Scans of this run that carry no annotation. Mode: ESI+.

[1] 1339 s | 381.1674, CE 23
mz_array <- c(124.8818, 286.8220, 349.8946, 381.1671)
intensity_array <- c(3, 2, 3, 100)

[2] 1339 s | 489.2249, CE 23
mz_array <- c(96.0813, 143.9566, 156.1839, 158.1989, 201.9296, 222.0275, 238.2378, 313.9745, 357.7796, 422.1187, 450.5324, 489.2251)
intensity_array <- c(3, 3, 3, 3, 4, 3, 3, 3, 3, 3, 3, 100)

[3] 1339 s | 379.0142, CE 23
mz_array <- c(65.2033, 65.2217, 69.0016, 83.7694, 134.5198, 139.0358)
intensity_array <- c(95, 100, 96, 98, 98, 89)

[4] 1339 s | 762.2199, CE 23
mz_array <- c(184.0732, 264.1187, 301.0603, 316.7805, 338.3437, 387.7831, 396.1807, 470.4846, 577.5176, 580.2091, 626.0449)
intensity_array <- c(100, 9, 9, 10, 8, 11, 10, 9, 43, 11, 9)

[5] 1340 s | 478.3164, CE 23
mz_array <- c(59.9852, 102.1261, 164.9003, 195.8925, 208.2034, 218.1728, 327.7546, 463.5092)
intensity_array <- c(92, 88, 96, 100, 99, 90, 99, 89)

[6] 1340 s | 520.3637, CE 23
mz_array <- c(88.8657, 100.8660, 113.9372, 188.2203, 231.1266, 264.2689, 283.0084, 305.8644, 355.3097)
intensity_array <- c(67, 54, 62, 56, 62, 100, 58, 69, 60)

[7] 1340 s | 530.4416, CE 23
mz_array <- c(56.9249, 64.0641, 72.0073, 78.6775, 90.5315, 119.6240, 120.3799, 149.7241, 181.5976, 199.6694, 255.5556)
intensity_array <- c(77, 76, 74, 79, 76, 79, 82, 75, 100, 85, 82)

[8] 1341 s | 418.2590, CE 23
mz_array <- c(59.2477, 59.6555, 65.6076, 82.8976, 108.2613, 124.5505, 127.6844, 143.5865, 155.1232, 165.8044, 287.5278, 317.5457)
intensity_array <- c(100, 81, 89, 83, 76, 74, 74, 87, 79, 75, 78, 95)

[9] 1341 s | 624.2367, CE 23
mz_array <- c(110.0809, 173.0323, 198.8109, 239.0950, 271.0904, 369.1210)
intensity_array <- c(100, 86, 90, 98, 96, 100)

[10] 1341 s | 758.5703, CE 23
mz_array <- c(184.0733, 221.0846, 239.0948, 281.0506, 299.0619, 300.0632, 355.0702, 359.0284, 415.0362, 429.0888, 430.0899, 503.1077, 504.1086, 758.5708)
intensity_array <- c(59, 15, 26, 26, 100, 12, 33, 45, 40, 59, 14, 46, 15, 13)

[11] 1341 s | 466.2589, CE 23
mz_array <- c(61.9412, 74.0396, 142.1167, 277.2338, 292.9216, 425.0482)
intensity_array <- c(71, 100, 71, 76, 61, 65)

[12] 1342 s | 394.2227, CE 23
mz_array <- c(73.0508, 92.0975, 102.0490, 157.0500)
intensity_array <- c(91, 100, 99, 96)

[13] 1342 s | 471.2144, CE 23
mz_array <- c(70.9457, 194.9730, 223.8420, 316.6577, 368.1560, 433.7408, 471.2155)
intensity_array <- c(12, 13, 16, 11, 13, 12, 100)

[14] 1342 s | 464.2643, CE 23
mz_array <- c(55.7080, 67.4439, 83.5251, 112.5213, 128.5322, 156.0671, 172.3797, 222.9410, 246.6390, 246.8443, 332.5390)
intensity_array <- c(88, 100, 85, 83, 92, 82, 81, 98, 84, 80, 87)

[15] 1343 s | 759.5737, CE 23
mz_array <- c(184.0732, 281.0508, 299.0617, 300.0616, 355.0695, 356.0712, 359.0296, 415.0362, 416.0380, 429.0885, 430.0884, 431.0872, 503.1075, 504.1093)
intensity_array <- c(94, 34, 100, 47, 32, 28, 35, 28, 27, 39, 45, 22, 22, 42)

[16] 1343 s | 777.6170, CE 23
mz_array <- c(131.0615, 149.8408, 184.0734, 197.7830, 592.5381, 777.6151)
intensity_array <- c(6, 5, 100, 5, 20, 24)

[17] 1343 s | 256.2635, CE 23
mz_array <- c(256.1844, 256.2634)
intensity_array <- c(1, 100)

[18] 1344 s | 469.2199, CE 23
mz_array <- c(70.9405, 173.2201, 327.8479, 347.4029, 469.2190)
intensity_array <- c(10, 12, 11, 11, 100)

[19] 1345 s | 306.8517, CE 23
mz_array <- c(89.0115, 164.9203, 206.1725, 306.8520)
intensity_array <- c(10, 86, 10, 100)

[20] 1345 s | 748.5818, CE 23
mz_array <- c(95.8667, 184.0732, 205.8522, 275.1183, 317.7252, 339.6530, 391.0644, 563.5045, 699.2258, 748.5826)
intensity_array <- c(7, 100, 8, 10, 7, 8, 8, 8, 8, 15)

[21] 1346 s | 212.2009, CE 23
mz_array <- c(52.6311, 71.5777, 74.0448, 78.7840, 98.6611, 166.3432, 185.8835, 189.5627, 212.2011)
intensity_array <- c(9, 10, 10, 10, 9, 11, 12, 11, 100)

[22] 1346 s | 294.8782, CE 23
mz_array <- c(66.0185, 111.8860, 117.9681, 164.9206, 198.0272, 221.1176, 294.8781)
intensity_array <- c(25, 27, 23, 100, 24, 28, 25)

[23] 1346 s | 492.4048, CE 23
mz_array <- c(59.0548, 61.9141, 67.0564, 78.9375, 83.0383, 89.9294, 127.0676, 204.0411, 244.1522, 276.7367, 305.9677, 321.6830, 330.2405, 346.8500)
intensity_array <- c(69, 79, 85, 70, 72, 66, 100, 76, 71, 85, 70, 77, 73, 75)

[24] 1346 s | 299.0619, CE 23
mz_array <- c(138.8333, 152.0137, 206.9077, 225.1272, 299.0616)
intensity_array <- c(35, 36, 36, 100, 48)

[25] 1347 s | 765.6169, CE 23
mz_array <- c(95.9354, 116.0386, 166.1769, 184.0733, 194.0395, 296.9842, 765.6188)
intensity_array <- c(3, 3, 3, 100, 3, 4, 24)

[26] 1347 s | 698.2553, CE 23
mz_array <- c(197.1858, 202.0888, 221.0853, 295.1034, 369.1209, 395.2247, 448.7932, 584.9610)
intensity_array <- c(42, 85, 63, 100, 61, 45, 44, 48)

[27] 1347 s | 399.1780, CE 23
mz_array <- c(72.9483, 104.0533, 124.0929, 399.1777)
intensity_array <- c(1, 1, 1, 100)

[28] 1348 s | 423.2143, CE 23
mz_array <- c(53.0798, 64.8983, 65.9129, 134.0768, 184.8968, 241.0800, 423.2137)
intensity_array <- c(4, 5, 4, 5, 5, 5, 100)

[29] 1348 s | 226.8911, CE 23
mz_array <- c(51.9053, 68.9610, 226.8905)
intensity_array <- c(54, 50, 100)

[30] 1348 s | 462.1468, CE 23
mz_array <- c(63.0162, 89.9059, 164.9206, 310.2373, 393.8885, 436.0924)
intensity_array <- c(91, 81, 99, 85, 100, 86)

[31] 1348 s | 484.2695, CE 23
mz_array <- c(54.0671, 116.9527, 267.7192, 373.4421, 464.2162, 484.2741)
intensity_array <- c(24, 27, 28, 23, 27, 100)

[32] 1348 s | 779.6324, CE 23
mz_array <- c(184.0733, 188.8774, 367.7108, 441.7476, 779.6324)
intensity_array <- c(100, 2, 2, 2, 24)

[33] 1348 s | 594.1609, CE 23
mz_array <- c(64.0652, 108.8618, 427.8960, 446.9432)
intensity_array <- c(87, 81, 92, 100)

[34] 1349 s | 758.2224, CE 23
mz_array <- c(149.0452, 167.0557, 184.0732, 221.0848, 225.0435, 239.0952, 281.0506, 299.0614, 341.0187, 355.0701, 359.0284, 415.0361, 429.0882, 503.1068)
intensity_array <- c(4, 4, 100, 5, 4, 7, 13, 42, 5, 16, 16, 16, 26, 23)

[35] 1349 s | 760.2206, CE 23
mz_array <- c(184.0733, 185.0770, 299.0615, 505.1043)
intensity_array <- c(100, 2, 4, 3)

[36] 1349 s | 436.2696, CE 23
mz_array <- c(120.1486, 223.2087, 299.1573, 329.9627)
intensity_array <- c(96, 88, 98, 100)

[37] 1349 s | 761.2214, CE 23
mz_array <- c(184.0733, 185.0766, 299.0619, 300.0620)
intensity_array <- c(100, 5, 2, 3)

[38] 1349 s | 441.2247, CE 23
mz_array <- c(51.0704, 52.0131, 59.9047, 63.0241, 65.9550, 136.8398, 254.9456, 351.1099, 410.8006, 419.3787, 441.2245)
intensity_array <- c(2, 2, 2, 2, 2, 2, 2, 2, 2, 2, 100)

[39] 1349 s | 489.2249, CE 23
mz_array <- c(60.0690, 71.0341, 76.9213, 196.2345, 387.3594, 489.2250)
intensity_array <- c(4, 4, 4, 4, 4, 100)

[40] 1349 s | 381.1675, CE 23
mz_array <- c(208.1138, 318.9128, 381.1670)
intensity_array <- c(3, 4, 100)

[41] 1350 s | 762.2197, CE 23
mz_array <- c(164.9198, 184.0733, 185.0771, 273.3170, 281.0471, 326.3382, 382.2002, 507.1017, 537.4160, 577.5196)
intensity_array <- c(3, 100, 16, 3, 4, 3, 3, 4, 3, 15)

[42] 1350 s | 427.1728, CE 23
mz_array <- c(53.9369, 58.9477, 221.7809, 327.7989, 350.9662, 427.1712)
intensity_array <- c(12, 12, 15, 14, 15, 100)

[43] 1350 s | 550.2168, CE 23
mz_array <- c(58.9256, 68.8067, 101.4326, 185.6747, 249.3072)
intensity_array <- c(100, 90, 99, 90, 100)

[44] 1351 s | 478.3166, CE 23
mz_array <- c(103.8962, 181.8898, 290.8686)
intensity_array <- c(78, 100, 86)

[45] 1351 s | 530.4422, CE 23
mz_array <- c(202.0656, 209.0150, 212.8543, 310.1428)
intensity_array <- c(100, 56, 63, 62)

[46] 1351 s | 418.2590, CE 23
mz_array <- c(80.8888, 185.9928, 215.7682, 405.0020)
intensity_array <- c(100, 100, 86, 94)

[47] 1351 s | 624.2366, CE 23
mz_array <- c(71.9710, 72.0300, 88.9781, 135.0168, 172.2042, 183.2102, 223.8086, 295.1024, 469.0100, 496.8852, 501.3617, 506.7537)
intensity_array <- c(93, 92, 82, 86, 89, 93, 85, 100, 90, 85, 97, 90)

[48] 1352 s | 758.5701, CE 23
mz_array <- c(167.0557, 184.0732, 221.0843, 239.0950, 281.0508, 299.0618, 355.0699, 359.0283, 415.0363, 429.0884, 430.0906, 503.1068, 504.1104, 758.5708)
intensity_array <- c(12, 86, 18, 17, 30, 100, 38, 32, 36, 53, 13, 41, 16, 18)

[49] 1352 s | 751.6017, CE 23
mz_array <- c(80.9481, 88.9783, 107.9671, 184.0732, 306.2863, 432.9559, 751.6006)
intensity_array <- c(4, 4, 4, 100, 4, 4, 26)

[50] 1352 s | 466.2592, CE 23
mz_array <- c(52.2107, 59.8347, 66.3083, 74.1485, 83.5789, 101.5679, 102.8379, 139.1462, 144.5840, 193.4121, 202.1111)
intensity_array <- c(76, 87, 80, 79, 82, 89, 84, 83, 86, 74, 100)

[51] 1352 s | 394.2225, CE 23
mz_array <- c(55.4090, 55.7715, 82.2594, 98.5313, 100.7334, 135.2166, 203.0850, 209.1175)
intensity_array <- c(23, 24, 24, 27, 22, 20, 100, 27)

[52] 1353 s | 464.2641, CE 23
mz_array <- c(70.0820, 100.8987, 338.9093, 406.0705)
intensity_array <- c(78, 83, 100, 82)

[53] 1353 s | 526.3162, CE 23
mz_array <- c(95.9391, 98.0957, 113.8836, 119.0524, 147.8358, 181.8087, 202.0888, 467.2967)
intensity_array <- c(59, 67, 53, 66, 54, 57, 100, 60)

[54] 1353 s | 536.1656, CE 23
mz_array <- c(149.0452, 204.0316, 275.9910, 281.0528, 299.0616, 389.7454)
intensity_array <- c(51, 44, 44, 63, 100, 40)

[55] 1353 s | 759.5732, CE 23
mz_array <- c(184.0733, 281.0517, 299.0618, 300.0627, 355.0693, 356.0713, 359.0295, 360.0295, 415.0373, 416.0380, 429.0894, 430.0887, 504.1077, 759.5699)
intensity_array <- c(100, 16, 44, 17, 17, 10, 10, 12, 11, 12, 13, 18, 19, 18)

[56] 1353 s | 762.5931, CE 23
mz_array <- c(80.9478, 164.9213, 184.0733, 185.0771, 202.0656, 284.0519, 300.0624, 302.0596, 361.0260, 496.8385, 525.5820, 526.7057, 577.5152, 762.5854)
intensity_array <- c(5, 6, 100, 18, 7, 6, 8, 5, 6, 5, 5, 6, 6, 26)

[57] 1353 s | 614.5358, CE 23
mz_array <- c(76.2690, 96.8320, 103.0421, 128.0242, 146.3197)
intensity_array <- c(90, 85, 99, 100, 81)

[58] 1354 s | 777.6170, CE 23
mz_array <- c(184.0732, 185.0767, 592.5393, 777.6157)
intensity_array <- c(100, 8, 11, 16)

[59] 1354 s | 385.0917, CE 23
mz_array <- c(80.0905, 148.9592, 315.8596, 342.3427, 385.0919)
intensity_array <- c(7, 6, 7, 6, 100)

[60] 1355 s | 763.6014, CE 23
mz_array <- c(100.0576, 184.0735, 234.7626, 256.0855, 296.7607, 302.0185, 327.0553, 354.0504, 429.6656, 578.5234, 586.4106, 722.1765, 763.6071)
intensity_array <- c(14, 100, 14, 13, 13, 14, 12, 12, 12, 28, 14, 17, 29)

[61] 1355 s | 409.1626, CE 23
mz_array <- c(86.9754, 92.8764, 283.2219, 301.8434, 409.1613)
intensity_array <- c(10, 15, 12, 13, 100)

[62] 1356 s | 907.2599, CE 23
mz_array <- c(103.8942, 107.9669, 389.7035, 425.3299)
intensity_array <- c(86, 100, 73, 79)

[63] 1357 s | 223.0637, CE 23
mz_array <- c(63.0040, 76.0707, 223.0642)
intensity_array <- c(21, 19, 100)

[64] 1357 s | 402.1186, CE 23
mz_array <- c(51.9023, 62.9314, 114.9952, 200.2030, 222.2682, 338.1007, 356.7861, 364.1640, 377.7339)
intensity_array <- c(88, 83, 100, 91, 96, 93, 96, 99, 89)

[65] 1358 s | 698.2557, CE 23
mz_array <- c(130.1592, 164.9210, 179.1610, 239.0951, 295.1033, 335.8393, 369.1195, 641.6493)
intensity_array <- c(35, 42, 47, 100, 67, 40, 53, 42)

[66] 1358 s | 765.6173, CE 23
mz_array <- c(184.0733, 199.0489, 210.7944, 319.1407, 385.1252, 612.0377, 765.6157)
intensity_array <- c(100, 4, 4, 4, 4, 4, 27)

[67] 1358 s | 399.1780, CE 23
mz_array <- c(58.8394, 70.2358, 74.5819, 99.3834, 140.7055, 146.2898, 165.7444, 379.9724, 399.1778)
intensity_array <- c(1, 1, 1, 1, 2, 1, 2, 1, 100)

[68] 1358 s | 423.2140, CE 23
mz_array <- c(63.0589, 402.4686, 409.7615, 423.2138)
intensity_array <- c(6, 8, 7, 100)

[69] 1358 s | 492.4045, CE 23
mz_array <- c(226.9217, 243.7974, 282.2660, 333.0116, 371.8387)
intensity_array <- c(90, 81, 92, 100, 97)

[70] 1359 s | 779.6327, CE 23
mz_array <- c(92.9678, 164.9214, 184.0734, 203.0705, 210.9403, 219.1044, 286.2657, 336.6525, 655.7219, 706.0720, 779.6293)
intensity_array <- c(6, 8, 100, 7, 8, 7, 7, 8, 7, 8, 33)

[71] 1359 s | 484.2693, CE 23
mz_array <- c(103.8694, 111.9135, 233.0459, 336.9310, 381.7667, 411.7859, 430.8004, 457.7481, 484.2749)
intensity_array <- c(42, 42, 35, 38, 40, 39, 36, 35, 100)

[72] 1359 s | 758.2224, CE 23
mz_array <- c(149.0453, 167.0560, 184.0733, 221.0849, 225.0431, 239.0954, 281.0509, 299.0619, 341.0188, 355.0702, 359.0281, 415.0372, 429.0891, 503.1069)
intensity_array <- c(4, 5, 100, 6, 5, 10, 14, 47, 6, 21, 16, 18, 28, 25)

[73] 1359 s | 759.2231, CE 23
mz_array <- c(184.0733, 281.0519, 299.0619, 300.0620, 355.0707, 356.0711, 359.0293, 360.0296, 415.0360, 416.0368, 429.0888, 430.0902, 503.1083, 504.1091)
intensity_array <- c(100, 11, 32, 20, 11, 13, 9, 9, 14, 9, 14, 22, 10, 21)

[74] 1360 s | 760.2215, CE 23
mz_array <- c(184.0733, 185.0771, 281.0517, 299.0616, 300.0636, 301.0598, 355.0701, 357.0688, 359.0298, 415.0363, 417.0326, 429.0894, 431.0871, 505.1050)
intensity_array <- c(100, 3, 3, 5, 3, 3, 2, 2, 2, 2, 2, 2, 4, 5)

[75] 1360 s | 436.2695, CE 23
mz_array <- c(62.8387, 72.7958, 82.4207, 84.0710, 89.3903, 144.1030, 239.6232, 367.9542)
intensity_array <- c(84, 77, 83, 73, 100, 75, 85, 85)

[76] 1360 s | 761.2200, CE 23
mz_array <- c(184.0732, 185.0770, 299.0624)
intensity_array <- c(100, 4, 3)

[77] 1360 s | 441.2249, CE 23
mz_array <- c(72.9987, 74.9008, 110.9924, 130.0245, 154.9169, 202.0690, 204.8599, 415.0400, 433.2459, 441.2244)
intensity_array <- c(3, 3, 3, 3, 3, 3, 4, 3, 3, 100)

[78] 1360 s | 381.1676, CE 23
mz_array <- c(58.9031, 63.0854, 76.8712, 163.8722, 202.0882, 228.7515, 264.7514, 381.1671)
intensity_array <- c(4, 5, 4, 4, 5, 4, 5, 100)

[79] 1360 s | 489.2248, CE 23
mz_array <- c(55.9661, 141.9752, 217.2618, 270.0871, 280.1566, 305.7102, 324.8864, 424.0936, 489.2252)
intensity_array <- c(5, 4, 5, 5, 5, 5, 5, 4, 100)

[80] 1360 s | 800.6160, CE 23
mz_array <- c(88.9783, 91.0303, 107.9670, 121.8642, 184.0732, 566.7925, 800.6177)
intensity_array <- c(14, 14, 15, 13, 100, 14, 14)

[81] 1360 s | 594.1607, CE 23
mz_array <- c(78.9682, 203.0849, 248.7633, 427.9196)
intensity_array <- c(20, 100, 23, 23)

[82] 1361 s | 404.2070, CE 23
mz_array <- c(67.8816, 74.0684, 88.9784, 98.9791, 133.1192, 144.8654, 329.7776, 331.7561)
intensity_array <- c(91, 89, 100, 94, 91, 87, 85, 88)

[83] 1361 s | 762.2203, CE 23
mz_array <- c(113.9666, 184.0733, 185.0770, 288.0540, 301.0588, 326.1794, 433.0810, 577.5204)
intensity_array <- c(4, 100, 15, 4, 7, 3, 4, 6)

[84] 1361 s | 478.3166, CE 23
mz_array <- c(80.9193, 87.0890, 164.9200, 185.2077, 191.8055, 202.2116, 347.1695, 361.1423, 371.6612)
intensity_array <- c(88, 88, 94, 79, 86, 83, 88, 84, 100)

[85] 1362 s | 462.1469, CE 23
mz_array <- c(53.9943, 163.8998, 216.0503, 240.7748, 257.7371, 433.8767)
intensity_array <- c(97, 84, 87, 84, 82, 100)

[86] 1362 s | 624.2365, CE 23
mz_array <- c(71.9131, 181.8845, 193.1781, 344.8142, 465.1198)
intensity_array <- c(80, 70, 84, 100, 91)

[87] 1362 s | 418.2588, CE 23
mz_array <- c(73.9614, 121.1060, 177.1941, 288.2175)
intensity_array <- c(96, 100, 92, 87)

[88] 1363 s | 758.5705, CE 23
mz_array <- c(184.0733, 221.0840, 239.0944, 281.0509, 295.1039, 299.0615, 300.0623, 355.0699, 359.0288, 415.0364, 429.0879, 430.0903, 503.1073, 504.1080)
intensity_array <- c(30, 18, 23, 35, 12, 100, 16, 43, 33, 46, 57, 16, 57, 16)

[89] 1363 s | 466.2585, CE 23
mz_array <- c(66.9650, 250.3101, 430.6670)
intensity_array <- c(100, 89, 93)

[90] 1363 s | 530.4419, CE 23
mz_array <- c(86.8848, 104.0278, 178.7866, 288.8149, 306.0581)
intensity_array <- c(91, 100, 98, 96, 99)

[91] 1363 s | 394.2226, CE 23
mz_array <- c(69.0028, 69.0330, 121.8497, 201.9630, 238.1008, 250.7742, 275.8791, 298.8864, 357.4186)
intensity_array <- c(83, 77, 75, 77, 81, 78, 100, 83, 82)

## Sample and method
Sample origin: Homo sapiens
Mass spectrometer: Thermo Orbitrap Exploris 240
Sample: strain: HFF-hTERT fibroblasts; material: cultured fibroblast cells; time: 48 hours post infection; treatment: HCMV infection (TB40/E-GFP); chromatography: Reversed phase; Phenomenex Kinetex C18 (100 x 2.1mm,2.6um)
Title: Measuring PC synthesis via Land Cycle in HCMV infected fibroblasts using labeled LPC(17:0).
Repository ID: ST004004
